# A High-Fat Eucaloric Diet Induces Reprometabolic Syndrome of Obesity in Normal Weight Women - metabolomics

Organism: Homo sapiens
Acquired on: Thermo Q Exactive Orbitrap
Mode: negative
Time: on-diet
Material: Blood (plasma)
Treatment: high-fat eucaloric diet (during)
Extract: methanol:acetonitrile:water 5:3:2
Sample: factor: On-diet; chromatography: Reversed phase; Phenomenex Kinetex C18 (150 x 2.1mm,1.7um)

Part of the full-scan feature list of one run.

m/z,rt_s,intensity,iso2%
106.040,154,4.9e7,-
83.024,154,7.7e6,-
109.039,154,2.7e6,-
375.294,155,2.9e7,2
389.310,155,1.4e7,2
519.391,155,1.5e6,-
525.202,155,5.0e5,-
303.233,158,3.0e6,-
557.497,158,4.5e5,-
227.201,158,7.1e6,-
329.249,159,4.7e5,-
253.217,160,9.1e6,2
583.513,160,4.5e5,-
299.223,160,4.1e5,-
83.024,162,6.6e6,-
106.040,162,3.9e7,-
110.035,162,1.4e6,-
82.028,162,9.5e5,-
105.044,162,7.2e5,-
279.233,163,4.3e7,2
347.221,163,6.0e5,-
100.998,163,5.0e5,-
119.035,163,4.0e5,-
325.239,163,1.7e6,-
609.529,163,1.5e6,10
445.333,163,4.7e5,-
767.543,165,4.6e5,-
305.249,167,7.9e5,-
241.217,167,1.3e6,-
790.540,168,3.4e6,-
792.547,168,4.8e5,-
788.524,168,4.7e5,-
775.549,168,4.5e5,-
83.024,168,6.6e6,-
267.233,169,6.4e5,-
106.040,170,4.5e7,-
766.540,171,8.9e5,-
83.024,171,7.3e6,-
791.543,173,1.7e6,-
774.545,173,8.9e5,-
83.024,175,9.3e6,-
106.040,178,6.0e7,-
83.024,178,9.8e6,-
100.998,178,1.3e6,-
115.014,178,5.1e5,-
94.003,178,3.9e5,-
91.029,178,2.1e6,-
183.067,178,6.6e5,-
216.089,178,5.1e5,-
585.529,179,2.5e6,7
351.221,179,5.3e5,-
365.265,179,4.8e5,-
255.233,179,4.8e7,1
301.239,179,2.8e6,-
511.474,179,5.6e5,-
188.093,179,9.3e5,-
281.249,181,7.1e7,2
327.254,181,3.9e6,2
611.544,181,2.9e6,12
563.505,181,9.8e5,-
377.237,181,6.9e5,-
96.055,181,6.3e5,-
106.036,181,5.0e5,-
200.094,181,1.4e6,-
212.094,181,8.6e5,-
176.093,181,4.2e5,-
241.121,181,4.2e5,-
204.089,181,4.1e5,-
149.082,181,3.9e5,-
254.116,181,3.8e5,-
133.051,183,5.1e6,-
147.067,183,3.5e6,-
120.055,183,3.4e6,-
186.078,183,3.3e6,-
159.067,183,3.0e6,-
171.067,183,3.0e6,-
109.039,183,2.9e6,-
121.051,183,2.9e6,-
163.062,183,1.8e6,-
136.050,183,1.8e6,-
198.078,183,1.8e6,-
225.089,183,1.7e6,-
123.055,183,1.3e6,-
174.078,183,1.2e6,-
135.066,183,1.2e6,-
227.105,183,9.8e5,-
175.062,183,9.5e5,-
210.078,183,8.9e5,-
239.105,183,8.4e5,-
162.078,183,7.8e5,-
201.089,183,7.3e5,-
202.073,183,7.0e5,-
156.056,183,6.4e5,-
142.040,183,6.2e5,-
190.073,183,5.3e5,-
187.062,183,5.0e5,-
243.100,183,4.2e5,-
251.105,183,4.1e5,-
228.100,183,3.9e5,-
205.073,183,6.3e5,-
191.057,183,3.9e5,-
307.265,184,4.0e5,-
116.927,186,5.4e7,-
106.040,189,7.6e7,-
83.024,189,1.0e7,-
83.024,190,1.2e7,-
106.040,190,8.8e7,-
92.024,190,3.9e6,-
134.035,190,1.5e6,-
80.024,190,6.6e5,-
102.008,190,4.3e5,-
164.046,190,4.2e5,-
269.249,193,7.6e5,-
106.036,194,4.2e5,-
106.040,197,7.0e7,-
83.024,200,6.7e6,-
583.257,202,4.7e5,-
83.024,202,8.6e6,-
148.062,202,7.5e5,-
266.116,202,5.8e5,-
226.084,202,4.3e5,-
115.014,202,9.7e5,-
172.062,204,3.0e6,-
252.100,204,9.7e5,-
187.073,204,7.1e5,-
223.073,204,5.4e5,-
240.100,204,4.0e5,-
213.089,204,1.7e6,-
211.073,204,1.0e6,-
199.073,204,9.7e5,-
160.062,204,7.7e5,-
237.089,204,7.4e5,-
238.085,204,4.9e5,-
264.100,204,4.6e5,-
279.111,204,4.2e5,-
90.008,204,3.0e6,-
100.998,204,2.2e6,-
83.024,207,9.1e6,-
89.013,207,6.3e5,-
106.040,207,8.0e7,-
283.264,209,1.1e7,2
329.270,209,8.6e5,-
83.024,212,9.4e6,-
106.036,214,5.3e5,-
124.014,216,4.1e6,-
99.019,216,3.5e6,-
120.019,216,2.5e6,-
69.008,216,1.2e6,-
174.041,216,1.1e6,-
95.024,216,9.0e5,-
138.030,216,8.4e5,-
151.025,216,5.3e5,-
98.023,216,5.3e5,-
107.011,216,4.9e5,-
190.036,216,4.6e5,-
106.040,216,8.1e7,-
130.040,217,4.8e6,-
157.051,217,3.8e6,-
155.035,217,1.1e6,-
107.037,217,7.8e5,-
196.062,217,7.6e5,-
169.051,217,7.2e5,-
182.046,217,6.8e5,-
197.057,217,4.4e5,-
173.057,217,4.0e5,-
92.024,217,3.9e6,-
90.008,217,3.5e6,-
116.024,217,2.3e6,5
104.024,217,1.4e6,-
161.046,217,1.2e6,-
170.046,217,1.0e6,15
119.035,217,7.1e5,-
102.008,217,6.8e5,-
188.057,217,6.5e5,-
121.027,217,4.9e5,-
133.998,217,4.6e5,-
165.041,217,4.1e5,-
118.003,217,1.6e6,-
132.019,217,1.1e6,-
141.020,217,1.1e6,-
133.014,217,9.2e5,-
186.041,217,7.1e5,-
144.019,217,6.5e5,-
119.024,217,6.4e5,-
123.019,217,6.1e5,-
106.040,218,7.5e7,1
83.024,218,9.9e6,-
107.035,218,9.4e6,-
116.927,218,4.3e7,-
145.051,218,7.9e6,-
131.035,218,6.9e6,-
147.030,218,4.2e6,-
122.035,218,4.0e6,-
158.938,218,3.1e6,-
118.040,218,3.0e6,5
108.019,218,2.8e6,-
93.008,218,2.3e6,-
134.035,218,2.1e6,-
65.013,218,1.4e6,-
159.030,218,1.3e6,-
158.046,218,1.3e6,-
163.025,218,1.2e6,-
145.014,218,1.2e6,-
143.035,218,1.2e6,-
184.062,218,1.1e6,-
123.030,218,1.1e6,-
66.008,218,1.1e6,-
135.030,218,9.8e5,-
149.046,218,9.6e5,-
94.003,218,9.6e5,-
146.035,218,9.0e5,-
146.046,218,8.6e5,-
173.046,218,8.4e5,-
136.014,218,6.7e5,-
111.019,218,6.6e5,-
109.003,218,6.2e5,-
150.030,218,6.1e5,-
156.031,218,6.0e5,-
134.059,218,5.9e5,-
121.014,218,5.2e5,-
98.035,218,4.9e5,-
200.057,218,4.8e5,-
172.026,218,4.7e5,-
162.041,218,4.3e5,-
160.025,218,4.2e5,-
214.073,218,4.1e5,-
175.025,218,4.1e5,-
171.030,218,3.9e5,-
148.014,218,3.8e5,-
137.046,219,4.3e5,-
65.997,220,6.4e5,-
80.000,222,5.2e5,-
90.008,223,3.2e6,-
97.003,223,1.4e6,-
106.040,223,6.1e7,-
83.024,224,8.6e6,-
118.931,225,4.7e5,-
766.540,226,1.1e6,12
774.545,226,8.9e5,18
790.540,227,3.6e6,14
762.509,227,1.3e6,13
519.391,227,7.1e5,-
788.524,227,5.5e5,-
160.935,227,6.1e5,-
524.279,227,6.7e5,-
802.562,227,5.3e5,14
285.083,227,4.4e5,-
343.995,228,5.8e6,-
128.034,228,2.5e6,-
112.984,228,2.2e6,-
115.919,228,7.2e5,-
227.960,228,4.1e5,-
342.000,228,4.0e5,-
83.024,228,3.8e6,-
100.932,228,2.5e6,-
144.922,228,1.5e6,-
87.007,228,7.2e5,-
71.012,228,1.1e6,-
478.294,228,6.5e5,-
118.926,229,1.6e6,-
568.363,229,1.1e6,7
121.028,229,1.0e6,-
347.003,229,9.3e5,-
134.893,229,7.6e6,-
136.890,229,2.4e6,-
135.894,229,8.4e5,29
88.003,229,8.2e5,-
161.913,229,3.9e5,-
114.933,230,2.5e6,-
127.000,230,1.3e6,-
141.016,230,7.7e5,-
116.927,230,5.1e7,-
117.927,230,6.4e6,-
194.905,230,2.8e6,-
500.279,230,5.7e5,-
135.970,230,5.6e5,-
173.104,230,5.1e5,-
195.905,230,4.3e5,-
155.001,231,9.1e5,-
106.040,231,1.2e7,-
97.039,231,6.7e5,-
99.924,231,4.8e5,-
83.024,233,4.9e6,-
82.040,233,7.2e5,-
196.901,236,1.1e6,-
83.024,236,3.5e6,-
118.923,236,6.4e5,-
83.024,238,4.0e6,-
140.985,238,1.9e6,-
96.959,238,1.8e6,-
83.024,241,3.8e6,-
106.040,241,7.4e6,-
216.853,242,2.6e6,-
294.831,242,1.7e6,9
217.854,242,6.1e5,-
316.779,242,3.9e5,-
89.023,243,1.3e6,-
96.968,243,1.0e6,-
172.993,243,1.5e6,-
187.009,243,5.0e5,-
158.978,244,2.1e6,-
208.961,246,1.1e6,-
222.976,246,4.8e5,-
106.040,247,5.2e6,-
83.024,247,4.1e6,-
130.982,247,3.9e5,-
161.893,249,4.2e5,-
160.975,249,3.8e5,-
174.955,249,1.7e6,-
162.893,249,1.1e6,-
188.971,249,9.3e5,-
159.893,249,6.8e5,-
156.894,249,6.5e5,-
146.960,249,4.5e5,-
240.871,249,4.3e5,-
164.895,249,4.2e5,-
158.892,249,4.1e5,-
94.979,252,2.8e6,-
83.024,256,3.7e6,-
160.892,256,7.1e5,-
116.927,256,1.7e7,-
94.979,259,2.8e6,-
94.979,263,2.2e6,-
94.979,264,2.1e6,-
94.979,269,2.5e6,-
140.985,269,1.3e6,-
94.979,272,2.3e6,-
94.979,275,3.0e6,-
83.024,278,2.2e6,-
94.979,280,2.3e6,-
94.979,282,2.7e6,-
94.979,292,2.5e6,-
94.979,294,2.3e6,-
94.979,297,2.4e6,-
